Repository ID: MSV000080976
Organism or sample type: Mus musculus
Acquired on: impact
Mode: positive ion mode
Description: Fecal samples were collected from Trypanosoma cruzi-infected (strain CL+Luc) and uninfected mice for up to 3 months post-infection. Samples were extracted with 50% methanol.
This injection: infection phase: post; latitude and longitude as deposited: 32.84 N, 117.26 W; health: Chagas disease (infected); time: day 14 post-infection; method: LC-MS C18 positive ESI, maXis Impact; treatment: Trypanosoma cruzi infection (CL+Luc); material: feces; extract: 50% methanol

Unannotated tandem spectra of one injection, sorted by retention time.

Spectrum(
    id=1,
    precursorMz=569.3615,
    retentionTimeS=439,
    moz=np.array([117.0975, 131.0761, 175.1394, 361.1833, 419.2249, 533.3530, 533.8466, 540.3596, 540.8634, 569.3609]),
    abundance=np.array([0.03, 0.02, 0.02, 0.01, 0.01, 0.02, 0.01, 0.02, 0.02, 1.00])
)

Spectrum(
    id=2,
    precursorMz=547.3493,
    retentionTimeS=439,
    moz=np.array([117.0980, 175.1383, 375.2021, 433.2426, 511.3373, 511.8386, 512.3411, 518.3404, 545.3403, 547.3488]),
    abundance=np.array([0.02, 0.02, 0.01, 0.01, 0.03, 0.03, 0.01, 0.02, 0.01, 1.00])
)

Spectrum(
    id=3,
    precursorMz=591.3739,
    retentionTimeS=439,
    moz=np.array([117.0979, 131.0762, 175.1416, 347.1700, 521.2928, 555.3660, 555.8646, 562.3740, 562.8712, 591.3741]),
    abundance=np.array([0.02, 0.03, 0.01, 0.01, 0.01, 0.03, 0.02, 0.02, 0.02, 1.00])
)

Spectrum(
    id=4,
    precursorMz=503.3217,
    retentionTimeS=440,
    moz=np.array([131.0775, 201.1025, 230.1211, 467.3126, 467.8146, 468.3168, 500.3559, 500.3844, 501.3558, 503.3224]),
    abundance=np.array([0.04, 0.05, 0.03, 0.44, 0.21, 0.08, 0.03, 0.04, 0.15, 1.00])
)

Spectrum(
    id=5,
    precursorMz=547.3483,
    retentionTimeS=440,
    moz=np.array([117.0959, 317.1589, 375.2033, 433.2443, 491.2857, 511.3380, 518.3452, 518.8470, 519.3477, 547.3485]),
    abundance=np.array([0.01, 0.01, 0.01, 0.01, 0.01, 0.02, 0.02, 0.02, 0.01, 1.00])
)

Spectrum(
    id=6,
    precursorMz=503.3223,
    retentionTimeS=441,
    moz=np.array([131.0760, 201.1016, 259.1433, 467.3119, 467.8128, 468.3150, 500.3493, 500.3872, 501.3558, 503.3225]),
    abundance=np.array([0.04, 0.03, 0.02, 0.38, 0.24, 0.07, 0.02, 0.03, 0.31, 1.00])
)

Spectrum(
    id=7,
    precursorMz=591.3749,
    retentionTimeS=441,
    moz=np.array([117.0977, 131.0760, 175.1373, 405.2153, 555.3656, 555.8629, 562.3719, 562.8786, 589.4171, 591.3747]),
    abundance=np.array([0.02, 0.02, 0.02, 0.01, 0.05, 0.02, 0.03, 0.02, 0.02, 1.00])
)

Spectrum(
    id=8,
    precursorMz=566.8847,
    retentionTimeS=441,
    moz=np.array([117.0977, 157.1095, 175.1399, 361.1842, 419.2251, 533.3513, 533.8560, 535.3088, 540.3577, 540.8610]),
    abundance=np.array([0.55, 0.33, 0.33, 0.45, 0.53, 1.00, 0.33, 0.43, 0.76, 0.36])
)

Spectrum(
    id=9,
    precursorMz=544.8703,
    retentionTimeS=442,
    moz=np.array([175.1395, 375.1990, 433.2437, 434.2457, 505.3339, 511.3364, 518.3522, 518.8483, 523.3381, 543.3476]),
    abundance=np.array([0.52, 0.66, 0.48, 0.40, 0.45, 1.00, 0.80, 0.54, 0.60, 0.48])
)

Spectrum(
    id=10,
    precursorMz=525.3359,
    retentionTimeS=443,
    moz=np.array([117.0986, 131.0761, 175.1353, 331.1781, 389.2197, 489.3272, 496.3298, 496.8378, 523.3380, 525.3361]),
    abundance=np.array([0.03, 0.03, 0.02, 0.02, 0.03, 0.03, 0.05, 0.02, 0.02, 1.00])
)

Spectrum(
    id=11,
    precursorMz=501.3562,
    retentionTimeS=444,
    moz=np.array([154.0896, 196.1030, 259.1441, 467.3133, 467.8135, 468.3192, 498.3626, 499.3379, 499.3781, 501.3578]),
    abundance=np.array([0.01, 0.01, 0.01, 0.08, 0.05, 0.01, 0.02, 0.04, 0.08, 1.00])
)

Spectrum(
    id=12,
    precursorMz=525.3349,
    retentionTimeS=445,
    moz=np.array([133.0928, 175.1387, 389.2187, 389.2563, 447.2565, 489.3256, 496.3363, 496.8410, 505.3031, 525.3362]),
    abundance=np.array([0.01, 0.02, 0.02, 0.01, 0.02, 0.02, 0.06, 0.03, 0.01, 1.00])
)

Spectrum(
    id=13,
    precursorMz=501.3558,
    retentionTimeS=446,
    moz=np.array([131.0770, 154.0942, 166.0925, 208.0996, 466.2968, 467.3133, 467.8153, 498.3391, 499.3770, 501.3586]),
    abundance=np.array([0.03, 0.03, 0.04, 0.07, 0.02, 0.11, 0.04, 0.03, 0.16, 1.00])
)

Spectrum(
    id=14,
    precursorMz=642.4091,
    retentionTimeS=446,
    moz=np.array([131.0763, 165.0967, 343.2274, 346.2766, 357.2338, 469.3646, 606.3999, 606.8994, 607.4016, 642.4078]),
    abundance=np.array([0.12, 0.10, 0.04, 0.04, 0.04, 0.12, 0.18, 0.10, 0.08, 1.00])
)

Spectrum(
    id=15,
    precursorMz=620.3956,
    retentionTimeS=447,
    moz=np.array([117.0986, 131.0762, 175.1353, 189.1179, 321.2426, 584.3868, 584.8878, 585.3879, 585.8908, 620.3957]),
    abundance=np.array([0.03, 0.09, 0.02, 0.02, 0.06, 0.17, 0.12, 0.06, 0.02, 1.00])
)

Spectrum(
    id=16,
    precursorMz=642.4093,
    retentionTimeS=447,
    moz=np.array([117.0967, 131.0767, 165.0968, 175.1376, 346.2740, 469.3659, 606.3985, 606.9014, 607.4011, 642.4084]),
    abundance=np.array([0.04, 0.07, 0.07, 0.03, 0.02, 0.09, 0.08, 0.06, 0.03, 1.00])
)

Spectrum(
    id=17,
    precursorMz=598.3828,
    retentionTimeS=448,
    moz=np.array([103.0808, 117.0969, 131.0766, 175.1400, 230.1228, 562.3717, 562.8732, 563.3777, 595.3511, 598.3818]),
    abundance=np.array([0.02, 0.02, 0.12, 0.02, 0.02, 0.20, 0.11, 0.05, 0.02, 1.00])
)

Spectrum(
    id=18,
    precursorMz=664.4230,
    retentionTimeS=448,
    moz=np.array([117.0982, 131.0755, 175.1374, 233.1784, 628.4083, 628.9153, 629.4058, 635.4215, 662.4316, 664.4218]),
    abundance=np.array([0.06, 0.05, 0.02, 0.02, 0.06, 0.03, 0.01, 0.02, 0.01, 1.00])
)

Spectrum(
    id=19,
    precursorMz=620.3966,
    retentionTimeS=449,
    moz=np.array([117.0978, 131.0760, 175.1385, 321.2414, 584.3879, 584.8847, 585.3908, 591.3909, 591.8949, 620.3956]),
    abundance=np.array([0.03, 0.04, 0.03, 0.02, 0.08, 0.05, 0.02, 0.02, 0.01, 1.00])
)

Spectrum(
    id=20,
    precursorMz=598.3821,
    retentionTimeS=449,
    moz=np.array([103.0460, 117.0978, 131.0768, 175.1385, 562.3697, 562.8713, 563.3743, 569.3746, 569.8804, 598.3827]),
    abundance=np.array([0.02, 0.02, 0.04, 0.01, 0.07, 0.05, 0.01, 0.01, 0.02, 1.00])
)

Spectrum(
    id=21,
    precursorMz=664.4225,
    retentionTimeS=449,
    moz=np.array([117.0982, 131.0762, 175.1408, 233.1784, 313.2019, 319.1409, 628.4105, 628.9121, 635.4193, 664.4222]),
    abundance=np.array([0.05, 0.04, 0.03, 0.02, 0.02, 0.02, 0.03, 0.02, 0.03, 1.00])
)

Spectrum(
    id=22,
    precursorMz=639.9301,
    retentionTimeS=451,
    moz=np.array([103.0454, 117.0977, 175.1390, 606.4002, 606.8907, 613.4034, 613.9085, 636.4206, 636.9265, 637.4258]),
    abundance=np.array([0.34, 0.97, 0.93, 0.60, 0.30, 0.37, 0.32, 1.00, 0.64, 0.38])
)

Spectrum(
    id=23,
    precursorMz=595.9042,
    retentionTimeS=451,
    moz=np.array([103.0460, 117.0968, 175.1386, 233.1801, 361.1847, 419.2286, 562.3720, 562.8689, 569.3800, 569.8771]),
    abundance=np.array([0.30, 0.64, 0.92, 0.31, 0.36, 0.28, 1.00, 0.25, 0.57, 0.29])
)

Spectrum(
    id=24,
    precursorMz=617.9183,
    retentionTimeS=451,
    moz=np.array([103.0463, 117.0976, 131.0764, 175.1388, 405.2137, 584.3792, 591.3942, 591.8978, 614.4103, 614.9028]),
    abundance=np.array([0.37, 1.00, 0.50, 0.90, 0.49, 0.46, 0.77, 0.49, 0.48, 0.42])
)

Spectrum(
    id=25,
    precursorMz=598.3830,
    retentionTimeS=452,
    moz=np.array([103.0471, 117.0975, 175.1384, 419.2287, 535.3113, 562.3753, 562.8686, 569.3790, 569.8845, 598.3828]),
    abundance=np.array([0.01, 0.02, 0.02, 0.01, 0.01, 0.01, 0.01, 0.02, 0.01, 1.00])
)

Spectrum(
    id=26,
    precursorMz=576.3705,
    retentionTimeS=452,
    moz=np.array([103.0461, 117.0977, 131.0757, 175.1362, 375.2000, 540.3607, 540.8563, 547.3691, 547.8654, 576.3692]),
    abundance=np.array([0.02, 0.03, 0.01, 0.02, 0.01, 0.02, 0.02, 0.03, 0.02, 1.00])
)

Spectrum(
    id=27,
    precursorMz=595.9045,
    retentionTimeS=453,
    moz=np.array([103.0463, 117.0981, 175.1389, 361.1868, 419.2284, 477.2689, 535.3095, 569.3808, 569.8830, 593.3573]),
    abundance=np.array([0.56, 1.00, 0.85, 0.37, 0.42, 0.37, 0.37, 0.76, 0.48, 0.31])
)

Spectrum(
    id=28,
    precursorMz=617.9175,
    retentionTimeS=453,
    moz=np.array([99.0869, 103.0456, 117.0976, 131.0774, 175.1388, 521.2943, 584.3814, 591.3925, 614.4151, 614.9130]),
    abundance=np.array([0.41, 0.43, 0.78, 0.38, 0.70, 0.37, 0.48, 0.67, 1.00, 0.47])
)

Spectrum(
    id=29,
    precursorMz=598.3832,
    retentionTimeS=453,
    moz=np.array([103.0468, 117.0982, 175.1380, 361.1871, 419.2266, 477.2704, 569.3798, 569.8801, 593.3530, 598.3824]),
    abundance=np.array([0.01, 0.03, 0.02, 0.01, 0.02, 0.01, 0.04, 0.02, 0.01, 1.00])
)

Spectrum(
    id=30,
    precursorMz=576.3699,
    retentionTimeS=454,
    moz=np.array([117.0970, 175.1393, 375.2018, 433.2434, 491.2853, 540.3643, 547.3651, 547.8719, 549.3249, 576.3696]),
    abundance=np.array([0.03, 0.02, 0.02, 0.01, 0.01, 0.02, 0.02, 0.01, 0.01, 1.00])
)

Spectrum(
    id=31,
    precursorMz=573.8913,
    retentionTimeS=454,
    moz=np.array([103.0465, 117.0980, 175.1394, 233.1784, 375.2038, 491.2820, 540.3618, 547.3671, 547.8687, 572.3362]),
    abundance=np.array([0.54, 0.78, 1.00, 0.46, 0.65, 0.53, 0.52, 0.99, 0.51, 0.41])
)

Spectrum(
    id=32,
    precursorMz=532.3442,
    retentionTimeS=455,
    moz=np.array([117.0982, 131.0761, 403.2376, 496.3319, 496.8357, 497.3380, 497.8328, 498.3330, 529.3566, 532.3429]),
    abundance=np.array([0.02, 0.04, 0.02, 0.43, 0.27, 0.09, 0.02, 0.02, 0.02, 1.00])
)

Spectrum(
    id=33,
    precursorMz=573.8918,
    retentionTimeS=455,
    moz=np.array([117.0973, 175.1384, 313.2040, 375.2034, 433.2451, 491.2869, 540.3609, 547.3638, 547.8723, 549.3247]),
    abundance=np.array([1.00, 0.84, 0.51, 0.59, 0.58, 0.49, 0.59, 1.00, 0.52, 0.77])
)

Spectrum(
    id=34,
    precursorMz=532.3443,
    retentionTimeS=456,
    moz=np.array([103.0830, 117.0964, 131.0771, 467.3100, 496.3338, 496.8351, 497.3354, 497.8326, 529.3524, 532.3438]),
    abundance=np.array([0.03, 0.04, 0.07, 0.02, 0.44, 0.24, 0.07, 0.02, 0.02, 1.00])
)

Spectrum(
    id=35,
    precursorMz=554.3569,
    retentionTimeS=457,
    moz=np.array([117.0976, 131.0773, 175.1399, 389.2142, 447.2564, 518.3412, 518.8436, 525.3521, 525.8502, 554.3571]),
    abundance=np.array([0.03, 0.01, 0.02, 0.01, 0.02, 0.01, 0.02, 0.05, 0.03, 1.00])
)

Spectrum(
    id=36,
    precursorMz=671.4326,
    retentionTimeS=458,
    moz=np.array([99.0870, 103.0822, 117.0970, 131.0766, 189.1169, 635.4188, 635.9242, 636.4231, 668.4076, 671.4304]),
    abundance=np.array([0.02, 0.04, 0.02, 0.20, 0.03, 0.18, 0.09, 0.05, 0.02, 1.00])
)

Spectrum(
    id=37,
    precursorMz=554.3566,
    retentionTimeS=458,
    moz=np.array([117.0626, 117.0989, 175.1402, 313.2008, 331.1809, 389.2180, 447.2577, 525.3535, 525.8559, 554.3569]),
    abundance=np.array([0.02, 0.02, 0.02, 0.02, 0.01, 0.02, 0.02, 0.07, 0.03, 1.00])
)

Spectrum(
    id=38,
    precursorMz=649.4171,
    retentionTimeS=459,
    moz=np.array([103.0825, 117.0966, 131.0772, 175.1358, 613.4066, 613.9071, 614.4098, 646.4047, 647.4430, 649.4166]),
    abundance=np.array([0.02, 0.03, 0.16, 0.03, 0.18, 0.15, 0.06, 0.03, 0.02, 1.00])
)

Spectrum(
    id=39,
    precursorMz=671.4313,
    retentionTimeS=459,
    moz=np.array([103.0793, 117.0982, 131.0769, 175.1373, 233.1800, 635.4188, 635.9264, 636.4285, 669.3869, 671.4296]),
    abundance=np.array([0.02, 0.03, 0.12, 0.03, 0.01, 0.09, 0.08, 0.02, 0.01, 1.00])
)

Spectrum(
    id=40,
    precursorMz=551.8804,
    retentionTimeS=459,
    moz=np.array([117.0966, 175.1390, 331.1792, 389.2161, 447.2524, 505.3065, 518.3481, 525.3557, 525.8610, 526.3596]),
    abundance=np.array([0.44, 0.44, 0.22, 0.68, 0.28, 0.24, 0.42, 1.00, 0.46, 0.25])
)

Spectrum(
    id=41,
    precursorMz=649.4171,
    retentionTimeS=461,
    moz=np.array([117.0972, 131.0765, 175.1384, 233.1799, 613.4072, 613.9127, 614.4128, 620.4194, 647.4467, 649.4164]),
    abundance=np.array([0.03, 0.09, 0.03, 0.02, 0.08, 0.07, 0.03, 0.02, 0.02, 1.00])
)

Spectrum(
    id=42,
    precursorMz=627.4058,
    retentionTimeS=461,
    moz=np.array([103.0805, 117.0984, 131.0773, 175.1391, 233.1811, 591.3962, 591.8975, 592.3968, 624.3885, 627.4043]),
    abundance=np.array([0.01, 0.03, 0.10, 0.02, 0.01, 0.09, 0.08, 0.03, 0.01, 1.00])
)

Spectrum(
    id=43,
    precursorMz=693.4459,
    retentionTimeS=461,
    moz=np.array([103.0455, 117.0970, 131.0767, 175.1388, 233.1809, 319.1433, 657.4277, 690.4553, 691.4600, 693.4425]),
    abundance=np.array([0.02, 0.05, 0.03, 0.05, 0.02, 0.01, 0.02, 0.02, 0.01, 1.00])
)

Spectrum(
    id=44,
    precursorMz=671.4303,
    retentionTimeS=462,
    moz=np.array([117.0972, 131.0752, 175.1387, 233.1800, 333.1546, 449.2380, 635.4173, 642.4317, 642.9307, 671.4291]),
    abundance=np.array([0.04, 0.02, 0.04, 0.02, 0.01, 0.02, 0.03, 0.02, 0.02, 1.00])
)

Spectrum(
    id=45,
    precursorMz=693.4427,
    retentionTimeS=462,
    moz=np.array([117.0975, 175.1394, 186.1283, 233.1796, 313.2041, 377.1808, 389.2534, 493.2607, 664.4363, 693.4427]),
    abundance=np.array([0.06, 0.05, 0.01, 0.02, 0.02, 0.01, 0.02, 0.02, 0.02, 1.00])
)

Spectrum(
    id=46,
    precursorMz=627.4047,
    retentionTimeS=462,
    moz=np.array([103.0449, 117.0975, 131.0767, 175.1382, 303.1469, 361.1866, 591.3959, 591.8914, 598.3990, 627.4028]),
    abundance=np.array([0.01, 0.03, 0.03, 0.03, 0.01, 0.01, 0.04, 0.02, 0.03, 1.00])
)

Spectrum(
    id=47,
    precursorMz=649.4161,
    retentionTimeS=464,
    moz=np.array([117.0978, 175.1380, 313.2000, 389.2540, 405.2124, 521.2944, 620.4138, 620.9115, 637.3808, 649.4155]),
    abundance=np.array([0.03, 0.03, 0.01, 0.01, 0.01, 0.01, 0.02, 0.01, 0.01, 1.00])
)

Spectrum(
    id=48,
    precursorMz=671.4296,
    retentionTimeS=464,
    moz=np.array([103.0454, 117.0975, 175.1378, 186.1317, 391.1978, 449.2386, 623.3616, 642.4293, 669.3951, 671.4295]),
    abundance=np.array([0.02, 0.04, 0.03, 0.01, 0.02, 0.01, 0.01, 0.02, 0.01, 1.00])
)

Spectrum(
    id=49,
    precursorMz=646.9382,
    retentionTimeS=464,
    moz=np.array([117.0976, 131.0790, 175.1387, 233.1821, 405.2135, 463.2538, 620.4154, 637.3809, 643.4263, 643.9354]),
    abundance=np.array([1.00, 0.23, 0.77, 0.37, 0.24, 0.29, 0.49, 0.35, 0.50, 0.28])
)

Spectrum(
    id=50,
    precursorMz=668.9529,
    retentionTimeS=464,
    moz=np.array([117.0979, 157.1117, 175.1382, 233.1792, 333.1582, 391.1956, 623.3575, 642.4232, 665.4446, 665.9458]),
    abundance=np.array([0.67, 0.24, 0.45, 0.24, 0.23, 0.33, 0.34, 0.46, 1.00, 0.41])
)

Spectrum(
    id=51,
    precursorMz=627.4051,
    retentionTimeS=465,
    moz=np.array([103.0461, 117.0975, 175.1391, 313.2027, 361.1842, 419.2273, 593.3495, 598.4045, 598.9041, 627.4039]),
    abundance=np.array([0.01, 0.03, 0.02, 0.01, 0.02, 0.01, 0.01, 0.02, 0.01, 1.00])
)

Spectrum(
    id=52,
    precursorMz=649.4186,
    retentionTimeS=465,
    moz=np.array([117.0978, 175.1388, 347.1694, 405.2114, 463.2552, 471.3845, 620.4124, 620.9136, 637.3787, 649.4173]),
    abundance=np.array([0.04, 0.03, 0.02, 0.02, 0.02, 0.02, 0.02, 0.02, 0.02, 1.00])
)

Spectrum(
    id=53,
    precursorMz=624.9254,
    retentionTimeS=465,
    moz=np.array([103.0459, 117.0986, 175.1386, 233.1798, 361.1873, 593.3529, 598.4023, 598.9028, 621.4133, 622.0333]),
    abundance=np.array([0.39, 1.00, 0.58, 0.32, 0.33, 0.40, 0.43, 0.51, 0.35, 0.44])
)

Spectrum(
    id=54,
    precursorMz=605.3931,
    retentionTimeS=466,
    moz=np.array([117.0982, 165.0975, 175.1389, 233.1795, 375.2021, 433.2428, 491.2814, 569.3775, 576.3857, 605.3914]),
    abundance=np.array([0.03, 0.06, 0.02, 0.01, 0.01, 0.01, 0.02, 0.02, 0.02, 1.00])
)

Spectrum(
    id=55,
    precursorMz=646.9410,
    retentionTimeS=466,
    moz=np.array([117.0974, 175.1385, 313.2015, 347.1748, 471.3812, 579.3434, 620.4160, 637.3749, 643.4302, 643.9332]),
    abundance=np.array([0.72, 0.85, 0.28, 0.35, 0.44, 0.32, 0.62, 0.35, 1.00, 0.33])
)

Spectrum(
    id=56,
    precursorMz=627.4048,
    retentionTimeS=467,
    moz=np.array([103.0464, 117.0977, 175.1374, 361.1876, 419.2270, 477.2682, 593.3541, 598.4028, 598.9050, 627.4040]),
    abundance=np.array([0.02, 0.03, 0.02, 0.02, 0.02, 0.02, 0.02, 0.02, 0.02, 1.00])
)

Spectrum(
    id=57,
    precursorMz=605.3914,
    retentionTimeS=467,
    moz=np.array([103.0462, 117.0981, 165.0975, 175.1380, 375.2006, 433.2426, 549.3246, 576.3911, 576.8890, 605.3910]),
    abundance=np.array([0.02, 0.03, 0.03, 0.03, 0.02, 0.02, 0.02, 0.02, 0.01, 1.00])
)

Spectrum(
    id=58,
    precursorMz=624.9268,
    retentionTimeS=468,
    moz=np.array([103.0465, 117.0970, 175.1403, 419.2292, 477.2671, 535.3109, 598.4038, 621.4197, 621.9254, 622.0311]),
    abundance=np.array([0.39, 0.59, 0.42, 0.34, 0.45, 0.45, 0.70, 1.00, 0.33, 0.93])
)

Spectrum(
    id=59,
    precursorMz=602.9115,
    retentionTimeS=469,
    moz=np.array([117.0993, 165.0982, 175.1381, 375.2000, 433.2446, 491.2893, 576.3893, 576.8898, 599.4030, 599.9016]),
    abundance=np.array([0.77, 0.63, 0.85, 0.58, 0.86, 0.62, 1.00, 0.82, 0.60, 0.56])
)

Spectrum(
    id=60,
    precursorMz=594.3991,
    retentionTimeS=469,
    moz=np.array([117.0980, 161.0868, 175.1385, 375.2060, 491.2827, 549.3278, 554.8561, 590.8694, 591.3712, 591.8726]),
    abundance=np.array([0.61, 0.49, 0.45, 0.43, 0.57, 0.53, 0.42, 0.70, 1.00, 0.37])
)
